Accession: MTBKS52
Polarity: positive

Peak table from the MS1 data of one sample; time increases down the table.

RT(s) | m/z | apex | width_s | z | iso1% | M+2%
475 | 182.962 | 9.0e0 | 6 | - | - | -
476 | 506.269 | 1.4e1 | 4 | - | - | -
477 | 505.278 | 3.0e1 | 4 | - | - | -
477 | 115.963 | 2.2e1 | 20 | - | - | -
477 | 143.958 | 1.5e1 | 3 | - | - | -
477 | 487.291 | 1.3e1 | 6 | - | - | -
477 | 141.955 | 4.0e1 | 9 | - | - | -
477 | 680.255 | 2.8e1 | 6 | - | - | -
477 | 505.267 | 2.6e1 | 4 | - | - | -
478 | 283.238 | 3.8e1 | 5 | - | - | -
478 | 602.350 | 3.0e1 | 4 | - | - | -
478 | 608.313 | 2.8e1 | 5 | - | - | -
478 | 639.232 | 6.0e1 | 4 | - | - | -
478 | 112.956 | 1.8e1 | 5 | - | - | -
478 | 171.996 | 1.4e1 | 5 | - | - | -
479 | 547.265 | 1.7e1 | 4 | - | - | -
479 | 114.966 | 1.6e1 | 2 | - | - | -
479 | 157.090 | 9.1e0 | 7 | - | - | -
479 | 140.997 | 8.9e0 | 3 | - | - | -
479 | 531.284 | 4.8e1 | 4 | - | - | -
479 | 154.987 | 1.8e1 | 7 | - | - | -
480 | 547.280 | 1.7e1 | 6 | - | - | -
480 | 565.283 | 1.3e1 | 5 | - | - | -
481 | 145.932 | 1.9e1 | 4 | - | - | -
481 | 117.954 | 1.1e1 | 6 | - | - | -
482 | 145.928 | 1.8e1 | 5 | - | - | -
483 | 112.012 | 3.7e1 | 6 | - | - | -
483 | 171.991 | 1.8e1 | 5 | - | - | -
483 | 144.979 | 8.7e0 | 4 | - | - | -
484 | 115.965 | 2.2e1 | 5 | - | - | -
484 | 139.983 | 2.1e1 | 5 | - | - | -
485 | 113.015 | 8.1e0 | 5 | - | - | -
485 | 149.953 | 1.0e1 | 4 | - | - | -
486 | 156.967 | 1.2e1 | 4 | - | - | -
486 | 186.955 | 5.9e1 | 31 | - | - | -
486 | 241.882 | 2.2e1 | 4 | - | - | -
486 | 557.160 | 1.3e1 | 4 | - | - | -
487 | 110.017 | 2.9e1 | 2 | - | - | -
487 | 112.958 | 2.5e1 | 12 | - | - | -
487 | 153.979 | 8.7e0 | 3 | - | - | -
489 | 111.981 | 3.6e1 | 4 | - | - | -
489 | 141.960 | 3.9e1 | 6 | - | - | -
489 | 139.986 | 2.4e1 | 5 | - | - | -
489 | 140.995 | 1.0e1 | 4 | - | - | -
489 | 223.985 | 8.1e0 | 3 | - | - | -
490 | 241.885 | 1.5e1 | 4 | - | - | -
492 | 100.507 | 2.5e1 | 23 | - | - | -
492 | 159.960 | 1.8e1 | 4 | - | - | -
493 | 154.985 | 1.7e1 | 4 | - | - | -
495 | 113.017 | 1.1e1 | 5 | - | - | -
496 | 142.956 | 1.2e1 | 5 | - | - | -
496 | 117.929 | 9.2e0 | 3 | - | - | -
497 | 186.952 | 5.5e1 | 7 | - | - | -
497 | 143.956 | 1.8e1 | 5 | - | - | -
498 | 141.956 | 4.9e1 | 24 | - | - | -
498 | 228.194 | 1.9e1 | 9 | - | - | -
498 | 158.000 | 1.6e1 | 7 | - | - | -
498 | 114.968 | 1.1e1 | 5 | - | - | -
499 | 115.966 | 2.0e1 | 6 | - | - | -
499 | 171.990 | 1.3e1 | 4 | - | - | -
500 | 182.976 | 1.5e1 | 6 | - | - | -
500 | 112.515 | 1.0e1 | 3 | - | - | -
502 | 258.883 | 1.5e1 | 9 | - | - | -
504 | 128.950 | 6.6e1 | 22 | - | - | -
504 | 159.962 | 1.8e1 | 13 | - | - | -
504 | 199.985 | 9.1e0 | 7 | - | - | -
505 | 241.878 | 1.4e1 | 3 | - | - | -
505 | 145.928 | 1.4e1 | 4 | - | - | -
507 | 184.981 | 1.5e1 | 4 | - | - | -
507 | 156.965 | 1.2e1 | 6 | - | - | -
508 | 115.963 | 2.5e1 | 6 | - | - | -
508 | 112.956 | 1.9e1 | 32 | - | - | -
508 | 169.978 | 1.8e1 | 10 | - | - | -
509 | 145.931 | 1.7e1 | 3 | - | - | -
510 | 158.000 | 2.1e1 | 8 | - | - | -
510 | 100.506 | 2.1e1 | 7 | - | - | -
511 | 147.960 | 8.1e0 | 8 | - | - | -
512 | 111.517 | 1.7e1 | 14 | - | - | -
512 | 184.984 | 1.6e1 | 6 | - | - | -
512 | 114.967 | 1.7e1 | 5 | - | - | -
513 | 186.956 | 5.8e1 | 22 | - | - | -
513 | 265.099 | 2.8e1 | 5 | - | - | -
513 | 117.947 | 1.5e1 | 3 | - | - | -
513 | 115.961 | 2.4e1 | 6 | - | - | -
513 | 100.505 | 2.1e1 | 2 | - | - | -
514 | 141.958 | 4.0e1 | 3 | - | - | -
514 | 102.027 | 8.1e0 | 5 | - | - | -
515 | 111.982 | 2.4e1 | 4 | - | - | -
515 | 157.086 | 1.4e1 | 3 | - | - | -
515 | 112.515 | 1.2e1 | 5 | - | - | -
515 | 126.957 | 9.1e0 | 11 | - | - | -
516 | 159.962 | 2.0e1 | 8 | - | - | -
516 | 143.962 | 1.7e1 | 5 | - | - | -
519 | 117.940 | 1.2e1 | 5 | - | - | -
521 | 141.959 | 4.1e1 | 3 | - | - | -
521 | 265.106 | 2.7e1 | 4 | - | - | -
522 | 143.958 | 1.6e1 | 7 | - | - | -
522 | 100.505 | 2.2e1 | 7 | - | - | -
522 | 154.983 | 1.3e1 | 5 | - | - | -
523 | 102.028 | 1.1e1 | 4 | - | - | -
523 | 111.978 | 1.9e1 | 4 | - | - | -
525 | 139.983 | 2.4e1 | 8 | - | - | -
525 | 113.015 | 9.1e0 | 5 | - | - | -
526 | 141.956 | 4.5e1 | 5 | - | - | -
526 | 156.968 | 1.4e1 | 4 | - | - | -
527 | 145.929 | 1.8e1 | 4 | - | - | -
527 | 241.880 | 2.5e1 | 6 | - | - | -
528 | 100.509 | 2.5e1 | 5 | - | - | -
528 | 171.992 | 1.2e1 | 6 | - | - | -
529 | 139.985 | 2.3e1 | 8 | - | - | -
530 | 157.998 | 1.8e1 | 3 | - | - | -
530 | 126.957 | 1.2e1 | 3 | - | - | -
530 | 100.009 | 8.1e0 | 12 | - | - | -
530 | 111.983 | 2.6e1 | 9 | - | - | -
530 | 111.516 | 1.6e1 | 9 | - | - | -
531 | 115.963 | 2.7e1 | 6 | - | - | -
531 | 110.515 | 9.1e0 | 5 | - | - | -
531 | 154.987 | 1.6e1 | 3 | - | - | -
532 | 141.959 | 4.6e1 | 10 | - | - | -
532 | 112.515 | 9.3e0 | 4 | - | - | -
533 | 157.087 | 1.1e1 | 3 | - | - | -
533 | 171.987 | 1.1e1 | 4 | - | - | -
534 | 241.885 | 2.1e1 | 4 | - | - | -
534 | 100.506 | 2.9e1 | 38 | - | - | -
535 | 126.962 | 9.1e0 | 3 | - | - | -
535 | 113.012 | 9.1e0 | 10 | - | - | -
536 | 145.925 | 1.1e1 | 3 | - | - | -
536 | 159.958 | 1.2e1 | 4 | - | - | -
537 | 171.993 | 1.8e1 | 3 | - | - | -
537 | 149.953 | 8.1e0 | 4 | - | - | -
537 | 130.963 | 6.7e1 | 9 | - | - | -
537 | 112.959 | 1.9e1 | 3 | - | - | -
538 | 186.956 | 5.9e1 | 48 | - | - | -
538 | 241.882 | 2.0e1 | 3 | - | - | -
539 | 139.982 | 1.8e1 | 3 | - | - | -
539 | 258.882 | 1.3e1 | 4 | - | - | -
539 | 157.080 | 1.0e1 | 8 | - | - | -
543 | 112.015 | 5.0e1 | 12 | - | - | -
543 | 241.882 | 1.7e1 | 4 | - | - | -
543 | 199.985 | 9.1e0 | 4 | - | - | -
544 | 419.219 | 6.6e1 | 12 | - | - | -
544 | 169.975 | 2.1e1 | 10 | - | - | -
544 | 791.408 | 1.1e1 | 2 | - | - | -
545 | 419.225 | 6.0e1 | 7 | - | - | -
545 | 154.987 | 1.8e1 | 11 | - | - | -
545 | 101.070 | 1.2e1 | 4 | - | - | -
545 | 411.174 | 1.7e1 | 4 | - | - | -
546 | 111.981 | 3.1e1 | 12 | - | - | -
546 | 165.988 | 1.1e1 | 4 | - | - | -
546 | 149.951 | 1.0e1 | 3 | - | - | -
546 | 410.160 | 6.8e1 | 10 | - | - | -
546 | 389.186 | 4.8e1 | 8 | - | - | -
546 | 795.316 | 4.7e1 | 6 | 1 | 64 | -
547 | 790.368 | 3.9e1 | 4 | - | - | -
547 | 139.986 | 2.3e1 | 3 | - | - | -
547 | 112.513 | 1.1e1 | 5 | - | - | -
547 | 433.232 | 4.4e1 | 4 | - | - | -
547 | 115.963 | 2.2e1 | 14 | - | - | -
547 | 119.052 | 1.0e1 | 3 | - | - | -
548 | 267.121 | 5.2e1 | 10 | - | - | -
548 | 114.964 | 1.5e1 | 7 | - | - | -
548 | 247.002 | 9.1e0 | 4 | - | - | -
548 | 117.958 | 8.3e0 | 6 | - | - | -
548 | 243.886 | 8.1e0 | 4 | - | - | -
548 | 489.103 | 1.7e1 | 4 | - | - | -
548 | 143.961 | 1.5e1 | 5 | - | - | -
549 | 121.063 | 5.9e1 | 10 | - | - | -
549 | 466.214 | 5.7e1 | 10 | - | - | -
549 | 795.331 | 5.0e1 | 7 | - | - | -
550 | 487.102 | 2.1e1 | 6 | 1 | 28 | -
550 | 221.042 | 8.9e0 | 5 | - | - | -
550 | 130.963 | 5.4e1 | 6 | - | - | -
550 | 425.128 | 3.1e1 | 7 | - | - | -
552 | 139.986 | 2.9e1 | 7 | - | - | -
552 | 241.884 | 2.0e1 | 3 | - | - | -
553 | 143.957 | 1.7e1 | 4 | - | - | -
554 | 169.973 | 2.3e1 | 5 | - | - | -
554 | 112.956 | 1.9e1 | 21 | - | - | -
554 | 113.014 | 1.0e1 | 4 | - | - | -
555 | 130.004 | 1.1e1 | 5 | - | - | -
556 | 128.950 | 6.4e1 | 51 | 1 | 10 | -
556 | 114.964 | 1.6e1 | 3 | - | - | -
556 | 157.080 | 1.4e1 | 4 | - | - | -
557 | 140.994 | 1.2e1 | 5 | - | - | -
558 | 141.958 | 5.4e1 | 36 | - | - | -
559 | 156.962 | 9.1e0 | 5 | - | - | -
560 | 112.013 | 5.1e1 | 14 | - | - | -
561 | 182.977 | 1.6e1 | 3 | - | - | -
561 | 112.016 | 5.5e1 | 3 | - | - | -
561 | 157.999 | 1.2e1 | 4 | - | - | -
563 | 115.967 | 2.2e1 | 9 | - | - | -
563 | 184.980 | 2.0e1 | 3 | - | - | -
563 | 114.969 | 1.3e1 | 5 | - | - | -
564 | 113.010 | 1.0e1 | 6 | - | - | -
564 | 130.964 | 5.4e1 | 6 | - | - | -
564 | 111.978 | 3.4e1 | 4 | - | - | -
565 | 145.928 | 1.9e1 | 7 | - | - | -
565 | 171.986 | 1.1e1 | 6 | - | - | -
566 | 156.971 | 1.5e1 | 4 | - | - | -
566 | 143.959 | 1.9e1 | 8 | - | - | -
